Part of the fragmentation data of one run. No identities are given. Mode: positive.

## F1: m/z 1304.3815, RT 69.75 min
m/e	norm. int.
429.2737	1.000
281.0376	0.885
901.9547	0.847
755.6267	0.644
1286.3293	0.600
1230.3104	0.570
1087.1288	0.555
503.1432	0.525
1245.3671	0.511
615.5883	0.448
1287.3030	0.415
1189.4918	0.403
1246.2252	0.396
1012.1473	0.356
1268.3999	0.338
1073.8942	0.330
355.0311	0.316
1225.3026	0.313
1274.1104	0.312
1156.2272	0.294
897.6846	0.256
723.8453	0.251

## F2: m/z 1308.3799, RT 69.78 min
m/e	norm. int.
1290.1530	1.000
1276.5931	0.478
997.0457	0.392
835.8595	0.293
655.2921	0.292
1124.7021	0.252
1140.1498	0.243
411.3303	0.233
1122.1134	0.225
894.8496	0.209
282.0681	0.168
1190.2734	0.128
1279.8671	0.112
547.2037	0.080
1038.2234	0.039

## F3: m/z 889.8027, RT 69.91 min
m/e	norm. int.
872.8582	1.000
589.5845	0.454
590.6000	0.452
603.6040	0.366
591.6258	0.324
604.5948	0.298
602.6162	0.259
592.6179	0.241
871.8535	0.212
588.6016	0.212
854.9260	0.135
601.5853	0.118
551.5814	0.049
618.6881	0.047
617.6593	0.046
576.7170	0.046
587.6605	0.045
577.6019	0.045
574.6017	0.044
575.6195	0.041
616.7064	0.039
569.6672	0.036

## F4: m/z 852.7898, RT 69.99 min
m/e	norm. int.
578.5618	1.000
579.5829	0.934
552.5590	0.889
580.6774	0.698
551.5886	0.669
553.5724	0.594
597.5353	0.546
577.5811	0.536
599.6479	0.532
835.8334	0.519
581.6594	0.488
571.5551	0.473
550.5644	0.270
606.6896	0.206
607.6237	0.161
834.7947	0.147
605.5961	0.140
793.6315	0.129
576.6154	0.123
549.6094	0.100
625.6313	0.074
575.6978	0.071

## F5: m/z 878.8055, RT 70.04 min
m/e	norm. int.
878.7927	1.000
622.5199	0.256
621.5275	0.251
578.5877	0.215
573.5302	0.156
579.5468	0.138
577.6428	0.138
606.6398	0.122
861.9122	0.118
605.6997	0.100
607.6095	0.081
597.5448	0.075
576.5462	0.070
574.5209	0.069
625.6587	0.052
604.6724	0.051
861.1104	0.033
575.6072	0.032
603.6785	0.031
623.8856	0.017
551.5924	0.017
552.5185	0.013

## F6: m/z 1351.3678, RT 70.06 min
m/e	norm. int.
221.0840	1.000
225.0425	0.788
299.0614	0.777
149.0446	0.705
355.0691	0.686
359.0281	0.622
281.0507	0.568
341.0175	0.529
285.0087	0.422
239.0946	0.414
1263.2795	0.300
356.0690	0.277
1297.6133	0.260
415.0358	0.214
360.0288	0.204
167.0554	0.194
344.9740	0.191
300.0616	0.179
342.0164	0.148
282.0517	0.124
400.9859	0.120
226.0444	0.113

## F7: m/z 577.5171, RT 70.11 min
m/e	norm. int.
577.5247	1.000
265.2085	0.405
239.1789	0.179
247.2041	0.094
321.2356	0.083
313.2372	0.070
503.5002	0.050
266.2214	0.049
135.0471	0.046
237.1686	0.043
149.0768	0.033
238.1975	0.031
151.0807	0.031
137.0753	0.027
221.1691	0.025
165.1070	0.025
123.0695	0.024
163.0736	0.022
502.5247	0.021
320.2455	0.020
121.0746	0.019
319.3213	0.013

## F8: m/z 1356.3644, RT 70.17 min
m/e	norm. int.
505.1862	1.000
507.1869	0.887
432.2527	0.537
503.1220	0.492
1320.3744	0.362
341.8937	0.328
578.3199	0.243
429.1544	0.205
359.1021	0.193
430.3002	0.187
355.1249	0.167
356.2825	0.153
330.8464	0.104

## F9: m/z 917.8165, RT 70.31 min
m/e	norm. int.
618.6102	1.000
900.8477	0.702
617.5405	0.474
882.8925	0.312
620.5224	0.306
602.6602	0.284
604.6124	0.230
917.8300	0.206
601.5333	0.199
603.6324	0.167
575.5922	0.116
619.6277	0.107
899.9785	0.090
859.0273	0.062
872.8336	0.061
857.8237	0.051
577.5934	0.043
576.5798	0.041
578.5978	0.039
660.5878	0.037
661.5934	0.032
774.6793	0.031

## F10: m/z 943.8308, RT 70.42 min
m/e	norm. int.
925.9390	1.000
926.9512	0.405
883.9814	0.240
661.8229	0.238
909.0851	0.226
885.0883	0.172
613.6857	0.158
907.9697	0.148
604.3464	0.137
602.7170	0.134
647.6036	0.133
881.9210	0.113
687.7419	0.112
549.4484	0.111
726.4829	0.106
616.6718	0.105
815.7808	0.099
829.8997	0.095
912.2122	0.088
577.6166	0.086
688.5348	0.082
599.7975	0.081

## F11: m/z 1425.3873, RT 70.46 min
m/e	norm. int.
429.1472	1.000
355.1197	0.774
1393.3658	0.344
431.2257	0.323
341.0303	0.285
503.0727	0.278
342.9748	0.206
430.1394	0.199
324.9250	0.167
1363.4301	0.146
356.1387	0.146
591.7834	0.130
370.1403	0.111
1194.1289	0.104
1409.4016	0.097
400.9482	0.090
871.7457	0.056
579.2318	0.052
718.8593	0.052
342.1773	0.042
415.1711	0.033
357.0481	0.032

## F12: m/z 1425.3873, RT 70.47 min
m/e	norm. int.
355.0679	1.000
430.1428	0.924
340.9019	0.726
429.1652	0.719
503.3647	0.495
504.2269	0.433
325.0060	0.398
415.0951	0.177
1151.2277	0.175
1237.2358	0.166
1364.4532	0.164
360.1166	0.149
1407.5806	0.137
356.1951	0.135
1392.2629	0.112
678.4647	0.102
957.1096	0.102
1186.4707	0.096
562.9320	0.093
948.4271	0.065
359.0113	0.054
326.8560	0.054

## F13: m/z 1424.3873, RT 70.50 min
m/e	norm. int.
429.1071	1.000
355.1089	0.869
503.2550	0.234
341.1004	0.218
1262.7462	0.191
725.1459	0.143
1037.2405	0.111
325.0486	0.100
415.0613	0.097
576.1165	0.085
577.0291	0.075
1169.3365	0.075
325.8389	0.048
384.9881	0.042
489.1924	0.023

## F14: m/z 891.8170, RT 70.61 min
m/e	norm. int.
591.5765	1.000
592.5872	0.858
874.8348	0.852
891.8226	0.542
605.5852	0.477
590.5590	0.465
604.5701	0.444
606.5864	0.408
603.5508	0.285
553.5439	0.230
593.6028	0.194
594.6240	0.170
873.7865	0.170
589.5131	0.169
618.5955	0.152
577.5496	0.144
617.5736	0.140
602.5689	0.136
578.5271	0.110
571.6086	0.107
576.5745	0.086
579.6298	0.079

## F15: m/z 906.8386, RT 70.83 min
m/e	norm. int.
606.6340	1.000
605.5905	0.589
607.7034	0.565
889.8815	0.319
621.5698	0.307
604.5817	0.279
650.5961	0.256
649.5723	0.221
625.6541	0.203
601.6276	0.177
888.9084	0.114
623.6243	0.093
622.6395	0.085
429.1421	0.065
602.5765	0.064
603.6263	0.043
624.6687	0.041
579.6255	0.040
599.5640	0.039
578.6401	0.035
651.6671	0.030
341.2089	0.028

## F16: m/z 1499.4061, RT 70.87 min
m/e	norm. int.
429.1190	1.000
355.1907	0.646
340.9773	0.569
356.1166	0.430
504.1013	0.370
1481.3784	0.352
1466.3630	0.301
430.4221	0.298
370.0971	0.283
651.2253	0.239
326.9753	0.216
503.1197	0.200
341.9533	0.174
325.0739	0.167
1465.5121	0.163
946.9337	0.149
326.2053	0.035

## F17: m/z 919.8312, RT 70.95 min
m/e	norm. int.
620.5984	1.000
619.6968	0.519
604.6093	0.372
902.8761	0.327
603.6393	0.310
884.9357	0.294
901.9181	0.251
592.6269	0.174
618.6056	0.166
578.5682	0.165
617.7889	0.154
337.2660	0.105
873.8235	0.102
602.5737	0.087
589.6471	0.080
663.6586	0.071
891.9706	0.067
621.7911	0.063
577.5899	0.062
662.6793	0.061
859.6461	0.056
702.5748	0.050

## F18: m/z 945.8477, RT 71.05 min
m/e	norm. int.
603.6663	1.000
927.9398	0.959
928.8945	0.919
604.6304	0.455
886.9008	0.433
689.7306	0.429
578.5883	0.419
910.9583	0.408
602.6102	0.397
618.6692	0.370
617.6697	0.347
646.7028	0.294
663.5925	0.291
630.1330	0.267
351.4320	0.263
349.2538	0.248
936.9468	0.232
885.9288	0.219
661.9401	0.208
929.8445	0.207
688.8615	0.204
726.7061	0.189

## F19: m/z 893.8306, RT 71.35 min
m/e	norm. int.
593.6130	1.000
594.5782	0.789
592.5956	0.643
605.5648	0.436
606.6022	0.406
876.8723	0.358
620.6223	0.302
591.6000	0.286
619.5983	0.283
579.5880	0.282
578.6000	0.276
604.6017	0.207
893.8225	0.195
580.5939	0.163
563.6008	0.140
607.6034	0.138
618.6064	0.134
577.5837	0.122
608.6493	0.120
875.8142	0.111
590.5894	0.096
611.5662	0.090

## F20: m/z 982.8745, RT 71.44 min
m/e	norm. int.
965.9565	1.000
683.6614	0.140
682.6613	0.116
965.2415	0.097
633.6406	0.068
681.6556	0.064
655.7469	0.063
632.6494	0.057
948.0095	0.053
654.6595	0.042
680.6984	0.041
605.6315	0.037
709.6445	0.032
685.6973	0.032
631.6022	0.031
604.6441	0.027
708.7390	0.026
653.6360	0.024
603.6786	0.023
684.7039	0.022
656.7054	0.022

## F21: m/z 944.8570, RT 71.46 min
m/e	norm. int.
927.8969	1.000
645.6052	0.230
644.6282	0.174
647.6188	0.164
926.9102	0.164
909.9186	0.145
646.5979	0.138
631.5570	0.120
602.6218	0.116
616.6686	0.111
603.5510	0.108
630.6301	0.107
629.5718	0.105
617.5791	0.094
643.5846	0.082
619.6652	0.075
618.6296	0.063
620.7023	0.044
628.6342	0.043
670.6216	0.039
671.6682	0.038
601.5732	0.032

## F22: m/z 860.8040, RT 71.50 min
m/e	norm. int.
843.8625	1.000
561.5960	0.437
587.6064	0.419
563.6062	0.418
842.9363	0.161
575.6583	0.102
589.6201	0.101
603.6125	0.096
601.7050	0.095
604.6149	0.081
578.7120	0.081
825.9858	0.052
577.6525	0.050
844.6251	0.049
538.6368	0.029
815.9196	0.025
537.6308	0.024
602.6556	0.023
800.7316	0.021

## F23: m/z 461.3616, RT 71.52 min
m/e	norm. int.
289.0730	1.000
303.1066	0.897
141.0524	0.697
155.1069	0.550
307.1821	0.494
321.1908	0.333
85.1161	0.323
99.0883	0.303
443.4293	0.177
148.9649	0.083
113.0682	0.058
405.1707	0.051
167.0468	0.033
416.2729	0.028
387.2961	0.028
425.2682	0.026
444.4341	0.026
97.0896	0.024
442.8124	0.024
401.2623	0.024

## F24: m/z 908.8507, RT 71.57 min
m/e	norm. int.
607.6536	1.000
608.6493	0.829
606.6190	0.786
609.6250	0.615
605.6528	0.469
627.5869	0.395
891.9247	0.295
625.6239	0.260
635.6295	0.131
604.6151	0.129
580.6011	0.115
579.5945	0.103
634.6262	0.088
891.1904	0.069
633.7098	0.065
603.5880	0.052
578.5984	0.048
626.6503	0.048
581.7044	0.034
890.1561	0.031
599.6128	0.030
653.6757	0.028

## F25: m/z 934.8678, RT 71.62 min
m/e	norm. int.
634.6262	1.000
917.9807	0.978
633.6825	0.845
635.6385	0.593
606.5787	0.566
605.6636	0.485
607.6299	0.388
650.5645	0.320
604.5737	0.278
632.6718	0.261
916.9877	0.216
649.5583	0.192
311.2428	0.187
619.5631	0.177
630.6178	0.128
899.8511	0.115
283.3302	0.109
652.6490	0.105
636.6581	0.097
608.6292	0.082
677.6060	0.073
631.6201	0.067

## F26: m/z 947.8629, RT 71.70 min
m/e	norm. int.
930.9152	1.000
929.8622	0.841
606.7515	0.633
648.6912	0.483
912.9297	0.473
603.7728	0.449
618.5364	0.430
620.6974	0.423
663.7167	0.393
604.6506	0.332
619.6510	0.311
647.7870	0.248
580.4429	0.227
665.8206	0.220
691.8899	0.199
914.9414	0.197
899.9275	0.197
351.2489	0.187
632.5746	0.178
617.6519	0.173
616.5585	0.164
743.8375	0.151

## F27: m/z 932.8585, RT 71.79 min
m/e	norm. int.
915.8878	1.000
633.6093	0.851
632.6219	0.748
605.5740	0.585
631.6077	0.573
604.5635	0.542
603.5754	0.268
630.6124	0.209
635.6251	0.161
606.7112	0.123
634.6355	0.105
897.9677	0.103
607.6445	0.077
659.6490	0.063
629.6398	0.055
658.8124	0.047
602.5641	0.045
577.6548	0.025
576.6547	0.023
579.6595	0.021

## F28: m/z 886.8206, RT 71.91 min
m/e	norm. int.
869.8817	1.000
537.5856	0.318
868.7777	0.193
563.6171	0.192
629.6118	0.189
613.6266	0.171
603.7433	0.159
601.5845	0.142
602.6008	0.126
587.6264	0.094
627.6646	0.091
628.6953	0.072
600.5824	0.061
630.6348	0.045
604.6902	0.041
826.8364	0.023
599.6418	0.022
565.6917	0.022

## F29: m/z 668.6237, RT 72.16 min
m/e	norm. int.
370.3181	1.000
371.2990	0.682
369.3454	0.377
651.5848	0.123
650.6333	0.104
623.5552	0.053
311.3502	0.047
608.4673	0.046
633.5586	0.041
592.5275	0.029
587.4629	0.028
594.5947	0.026
385.2011	0.026
610.5103	0.025
551.4446	0.024
563.6483	0.023
605.4742	0.023
312.3237	0.022
409.2770	0.022
538.4504	0.022
423.2487	0.022
372.3810	0.021

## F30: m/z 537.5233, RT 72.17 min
m/e	norm. int.
520.0195	1.000
281.1930	0.496
504.1678	0.270
225.2025	0.152
282.0666	0.134
297.2767	0.114
521.0771	0.113
263.2159	0.090
155.1303	0.088
141.1398	0.062
479.3100	0.059
239.2964	0.056
169.1540	0.055
127.1438	0.047
477.4427	0.041
113.1134	0.040
502.9951	0.034
505.2509	0.034
257.3060	0.028
123.1234	0.028
183.1387	0.027
179.1961	0.025

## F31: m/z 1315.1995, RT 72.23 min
m/e	norm. int.
1297.2860	1.000
1241.5023	0.853
810.7531	0.681
643.8683	0.532
886.7139	0.519
1296.6719	0.455
1298.1530	0.447
1058.8983	0.420
1028.5594	0.408
1298.9164	0.383
1271.1785	0.299
1227.5664	0.294
1252.3025	0.291
1265.6636	0.287
751.7599	0.279
938.9183	0.275
1248.4979	0.267
1277.5266	0.241
1137.2375	0.240
333.2300	0.227
607.8948	0.211
926.1145	0.210

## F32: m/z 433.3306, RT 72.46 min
m/e	norm. int.
275.0722	1.000
289.0807	0.979
141.0442	0.563
127.0132	0.556
85.0776	0.290
293.1400	0.288
320.8854	0.240
307.1067	0.203
322.9103	0.196
415.3729	0.180
148.9458	0.161
99.0770	0.146
416.3487	0.039
318.9464	0.030
321.9330	0.028
373.3215	0.026
414.3270	0.025
370.3250	0.025
83.1198	0.024
345.0946	0.023
375.3215	0.021

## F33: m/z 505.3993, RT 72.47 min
m/e	norm. int.
487.4570	1.000
488.3156	0.249
445.2960	0.183
283.0965	0.159
460.2523	0.115
469.4326	0.100
447.4532	0.090
282.0648	0.080
281.0880	0.078
486.4983	0.076
459.4136	0.073
461.7153	0.070
416.8118	0.066
293.1926	0.059
431.4836	0.055
427.4099	0.051
442.3842	0.051
365.2817	0.050
450.3867	0.049
497.1374	0.046
335.3141	0.045
496.3206	0.043

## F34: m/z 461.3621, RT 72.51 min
m/e	norm. int.
289.0457	1.000
303.0425	0.743
141.0367	0.576
155.0747	0.471
321.2125	0.292
99.1232	0.291
307.1614	0.285
85.1021	0.269
443.2769	0.214
148.9476	0.078
113.0674	0.057
444.3117	0.030
167.1168	0.027
405.3356	0.025
401.3226	0.024
387.3096	0.023
403.3245	0.021

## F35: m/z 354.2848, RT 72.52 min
m/e	norm. int.
103.0565	1.000
175.0348	0.712
337.2142	0.328
336.3673	0.073

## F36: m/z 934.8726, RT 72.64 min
m/e	norm. int.
635.6252	1.000
633.6840	0.922
634.6425	0.602
605.5531	0.596
917.9033	0.579
632.6050	0.512
607.6685	0.406
604.6794	0.385
606.5614	0.367
637.6630	0.324
661.6432	0.324
636.6412	0.299
577.6329	0.188
660.7171	0.155
631.6068	0.147
603.5634	0.122
916.8917	0.112
576.5750	0.094
662.6254	0.075
663.7729	0.070
579.5751	0.066
578.5706	0.062

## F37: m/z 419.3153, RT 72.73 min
m/e	norm. int.
275.0690	1.000
127.0591	0.663
293.1171	0.234
85.1056	0.189
401.2564	0.176
148.9649	0.110
261.0666	0.084
289.1832	0.083
377.1309	0.058
363.2028	0.049
113.0667	0.048
402.2170	0.045
307.2368	0.036
359.1939	0.030
361.2639	0.022
356.2713	0.020

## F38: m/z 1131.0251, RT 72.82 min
m/e	norm. int.
857.8710	1.000
577.5800	0.723
831.7938	0.536
575.5685	0.317
603.5977	0.310
601.5616	0.146
1113.2053	0.115
549.6310	0.104
829.8561	0.092
551.5857	0.089
860.0162	0.066
1114.2549	0.055
430.1520	0.053
833.9180	0.051
878.6520	0.049
605.6755	0.049
355.1763	0.045
446.4719	0.042
429.1682	0.040
356.0634	0.032
503.3598	0.030
431.2808	0.029

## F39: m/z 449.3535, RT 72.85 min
m/e	norm. int.
290.1585	1.000
291.1169	0.967
141.1725	0.718
431.3833	0.639
142.0652	0.578
289.1447	0.398
309.2245	0.310
308.1406	0.259
85.1066	0.244
99.0934	0.197
100.0777	0.138
143.0578	0.135
391.3140	0.095
389.3172	0.082
307.2299	0.080
413.4344	0.070
148.9801	0.063
430.3992	0.060
404.2543	0.052
123.1422	0.044
150.9525	0.040
403.4217	0.039

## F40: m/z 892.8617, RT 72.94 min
m/e	norm. int.
591.5732	1.000
593.5768	0.885
619.6495	0.797
565.6238	0.529
874.8187	0.513
577.5836	0.489
875.8486	0.427
605.5834	0.412
833.6982	0.341
610.6843	0.286
563.6149	0.252
579.5583	0.210
612.6832	0.205
592.6482	0.177
857.9795	0.175
829.8478	0.156
847.9703	0.132
832.6268	0.117
604.6676	0.113
621.7130	0.109
595.6902	0.090
834.6429	0.081

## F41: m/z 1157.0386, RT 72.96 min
m/e	norm. int.
857.8251	1.000
603.5660	0.811
883.8630	0.726
601.5914	0.433
577.6086	0.395
575.5250	0.289
855.8418	0.278
1139.1995	0.166
1140.1556	0.153
605.6172	0.121
1138.2834	0.089
859.9789	0.088
885.9098	0.077
1122.2122	0.073
1121.3462	0.054
573.6344	0.049
631.6299	0.038
865.9292	0.038
604.7167	0.038
1091.8157	0.037
579.6862	0.035
602.6674	0.032

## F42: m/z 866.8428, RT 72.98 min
m/e	norm. int.
848.8435	1.000
593.5159	0.734
610.7089	0.610
807.7297	0.582
849.7617	0.449
579.5542	0.416
565.6691	0.402
262.2229	0.218
607.6848	0.212
808.7522	0.208
612.6781	0.184
785.6727	0.153
537.6284	0.153
551.5781	0.145
567.5869	0.140
584.4408	0.136
586.5914	0.133
806.8069	0.129
264.2150	0.120
819.7490	0.108
621.5520	0.104
824.7448	0.101

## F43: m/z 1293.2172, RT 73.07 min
m/e	norm. int.
1275.4628	1.000
1233.4078	0.508
1041.3331	0.188
1247.4053	0.187
1042.0417	0.150
1219.4934	0.137
1276.5515	0.128
1040.0942	0.123
1177.2424	0.099
1238.4659	0.095
1234.3595	0.087
585.3909	0.085
1171.3870	0.082
1230.6958	0.081
1205.5057	0.079
1258.5183	0.079
1264.8871	0.075
1061.3374	0.068
1046.1243	0.068
1248.6877	0.067
1240.8403	0.065
1007.8967	0.064

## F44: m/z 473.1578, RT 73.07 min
m/e	norm. int.
195.0358	1.000
116.9680	0.304
237.0826	0.238
361.1562	0.123
103.0754	0.100
417.2194	0.092
134.9784	0.037
100.1117	0.037
104.0786	0.030
305.0906	0.030
109.1015	0.024

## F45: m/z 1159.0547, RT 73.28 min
m/e	norm. int.
603.5680	1.000
859.8125	0.944
885.8226	0.936
577.5529	0.727
857.7960	0.551
605.5404	0.502
1141.0193	0.236
575.5804	0.216
601.6262	0.211
1142.1188	0.160
579.6038	0.095
1099.1733	0.043
831.8534	0.042
578.4771	0.041
862.0128	0.039
311.3063	0.034
1129.6931	0.030
906.3167	0.029
1042.2030	0.028
576.5792	0.027
985.7318	0.026
867.7535	0.025

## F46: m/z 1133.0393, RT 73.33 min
m/e	norm. int.
859.8705	1.000
577.6308	0.969
605.6622	0.484
1115.2692	0.438
603.7008	0.268
831.8431	0.247
833.8411	0.237
579.6764	0.177
1114.5728	0.168
575.5872	0.148
551.5992	0.143
1073.0911	0.086
878.7915	0.079
1116.1860	0.078
549.3481	0.056
1070.0067	0.056
880.9409	0.050
531.6970	0.048
860.8188	0.044
940.1552	0.044
581.3380	0.041
1097.3478	0.041

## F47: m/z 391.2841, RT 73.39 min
m/e	norm. int.
279.1178	1.000
148.9566	0.969
113.0784	0.329
261.0296	0.241
166.9745	0.205
373.2893	0.108

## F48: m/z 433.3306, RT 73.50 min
m/e	norm. int.
275.0897	1.000
289.0817	0.934
141.0466	0.635
127.0531	0.591
85.0628	0.308
293.1218	0.284
307.1538	0.252
320.9016	0.248
322.8754	0.221
148.9583	0.173
415.3612	0.163
99.0783	0.146
318.9696	0.052
208.9582	0.036
416.3768	0.029
167.0500	0.029
414.4597	0.026
375.2931	0.025
210.9750	0.020

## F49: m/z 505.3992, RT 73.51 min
m/e	norm. int.
487.4390	1.000
488.3581	0.227
445.3994	0.196
460.3077	0.189
469.5410	0.157
486.5432	0.156
459.4858	0.111
417.3622	0.086
431.3636	0.073
379.3559	0.068
429.1336	0.065
281.1002	0.064
403.3204	0.063
442.3530	0.062
283.1263	0.060
470.3916	0.055
447.4131	0.051
405.4794	0.050
461.4116	0.049
489.0626	0.049
443.2141	0.047
137.0397	0.046

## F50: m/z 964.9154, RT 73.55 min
m/e	norm. int.
691.7120	1.000
578.5648	0.737
665.6907	0.715
664.6963	0.704
579.5486	0.674
690.6864	0.671
663.6797	0.443
948.0421	0.265
662.6597	0.265
577.5811	0.239
606.5897	0.226
607.6282	0.210
689.7294	0.150
946.9290	0.125
605.6534	0.086
692.5979	0.082
634.6589	0.058
550.5474	0.052
635.7582	0.044
661.7354	0.043
693.8414	0.042
636.7452	0.040

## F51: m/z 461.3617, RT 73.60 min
m/e	norm. int.
289.0896	1.000
303.0814	0.841
141.0694	0.674
155.0888	0.563
307.1914	0.414
99.0790	0.322
321.2155	0.300
443.3889	0.160
148.9719	0.092
83.0872	0.072
113.1165	0.047
405.2389	0.044
387.2926	0.035
167.0589	0.027
403.2253	0.023
444.3814	0.023

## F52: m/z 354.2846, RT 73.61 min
m/e	norm. int.
103.0580	1.000
175.0599	0.676
337.2473	0.307
336.3869	0.067

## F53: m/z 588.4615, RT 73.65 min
m/e	norm. int.
570.5325	1.000
571.5341	0.479
142.0359	0.442
553.4389	0.204
528.4191	0.156
525.3155	0.134
489.3440	0.126
458.3642	0.112
543.3087	0.099
453.3412	0.083
447.3664	0.082
507.4078	0.072
516.4701	0.072
512.4791	0.063
530.4147	0.062
500.3799	0.058
552.5656	0.057
281.2855	0.053
156.1384	0.051
465.5248	0.050
336.2995	0.049
546.4141	0.046

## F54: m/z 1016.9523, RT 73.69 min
m/e	norm. int.
1000.0093	1.000
717.7181	0.661
716.8325	0.449
602.6603	0.438
603.6368	0.384
718.8380	0.381
999.1111	0.379
719.7579	0.269
715.7201	0.266
631.6991	0.178
714.8215	0.153
743.7357	0.153
601.6523	0.149
604.5657	0.138
630.6383	0.132
982.1313	0.110
691.7389	0.096
689.6885	0.088
605.6512	0.082
693.8356	0.074
632.7687	0.056
713.6267	0.054

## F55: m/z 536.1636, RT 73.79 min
m/e	norm. int.
299.0618	1.000
281.0511	0.831
149.0448	0.632
415.0367	0.430
344.9760	0.290
359.0286	0.150
100.1122	0.135
341.0178	0.131
221.0841	0.130
167.0553	0.126
326.9655	0.094
223.0634	0.085
239.0944	0.069
147.0654	0.067
225.0427	0.051
355.0676	0.028
109.1011	0.023
95.0858	0.022

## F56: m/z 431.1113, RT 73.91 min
m/e	norm. int.
320.9037	1.000
237.0531	0.993
318.9092	0.523
413.2692	0.261
343.0461	0.185
208.8870	0.120
371.1011	0.119
414.2394	0.058
340.9567	0.047
386.2894	0.045
125.0810	0.044
210.9426	0.041
385.3026	0.036
342.1293	0.033
321.7783	0.031
123.0934	0.029
395.3761	0.026
319.9218	0.024
387.4225	0.023
289.1227	0.023
195.0808	0.022
368.3401	0.021

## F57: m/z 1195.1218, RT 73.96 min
m/e	norm. int.
1178.2366	1.000
1177.2170	0.155
1176.2968	0.083
1096.1598	0.070
1134.3273	0.046
415.3650	0.044
507.4417	0.041
823.7693	0.040
327.2677	0.040
755.9143	0.039
325.2780	0.039
1179.1694	0.037
551.5814	0.035
545.5892	0.035
1108.1183	0.035
731.4547	0.034
531.5682	0.033
353.2694	0.033
954.0056	0.032
889.9690	0.031
986.0709	0.031
543.4961	0.030

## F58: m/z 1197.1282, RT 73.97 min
m/e	norm. int.
1180.2369	1.000
1179.2870	0.574
1178.2858	0.172
1098.2142	0.086
1030.1606	0.083
1137.1306	0.076
1161.1882	0.063
410.4766	0.060
750.9087	0.053
1056.1840	0.050
355.3229	0.049
614.6623	0.049
1024.1663	0.049
886.9825	0.048
464.4874	0.044
1110.1124	0.042
479.5435	0.042
272.3221	0.041
401.4518	0.041
939.6692	0.036
450.4753	0.036
612.7792	0.036

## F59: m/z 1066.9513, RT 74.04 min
m/e	norm. int.
1049.1874	1.000
1050.0425	0.656
1048.5116	0.323
745.8312	0.300
1007.2052	0.158
653.6506	0.152
1031.0437	0.143
765.5890	0.100
1008.0221	0.100
767.9164	0.098
1024.1902	0.094
1025.3177	0.088
1009.1390	0.079
717.9141	0.074
979.2666	0.074
968.0170	0.069
810.8939	0.062
771.8363	0.058
785.7291	0.057
1050.6466	0.057
770.4746	0.053
1010.3732	0.051

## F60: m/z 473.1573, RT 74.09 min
m/e	norm. int.
195.0357	1.000
237.0827	0.371
116.9679	0.165
417.2190	0.065
361.1559	0.059
103.0754	0.058
134.9782	0.025

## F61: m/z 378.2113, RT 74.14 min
m/e	norm. int.
360.2549	1.000
361.2044	0.451
315.2975	0.217
318.3431	0.190
97.1058	0.186
359.3130	0.183
123.0386	0.170
111.0995	0.151
333.1589	0.149
343.2338	0.135
99.1059	0.130
115.0784	0.112
113.0286	0.111
101.0986	0.108
279.2187	0.101
320.1844	0.089
336.4088	0.087
125.1396	0.086
109.1345	0.083
195.2311	0.071
139.0941	0.068
248.2480	0.065

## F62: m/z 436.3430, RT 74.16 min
m/e	norm. int.
391.3398	1.000
100.0753	0.457
418.3534	0.200
419.2934	0.063
417.4707	0.055
322.8407	0.040
376.3126	0.038
324.9122	0.032
324.1177	0.027
400.4017	0.024
337.3033	0.023
401.3492	0.021

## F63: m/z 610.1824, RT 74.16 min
m/e	norm. int.
355.0696	1.000
285.0096	0.299
221.0841	0.290
299.0616	0.190
149.0448	0.152
281.0511	0.148
400.9844	0.125
239.0946	0.116
415.0367	0.113
418.9947	0.063
100.1122	0.060
344.9762	0.051
266.9985	0.045
283.2628	0.041
167.0551	0.037
225.0434	0.025

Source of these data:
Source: Mus musculus
Acquired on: LTQ Orbitrap Velos Pro
Preparation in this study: Lung homogenized in ammonium bicarbonate; MPLEx chloroform/methanol extraction, lipid (organic) phase analysed by LC-MS/MS on LTQ Orbitrap Velos Pro, positive mode.
Time: 1 days
Material: lung
Method: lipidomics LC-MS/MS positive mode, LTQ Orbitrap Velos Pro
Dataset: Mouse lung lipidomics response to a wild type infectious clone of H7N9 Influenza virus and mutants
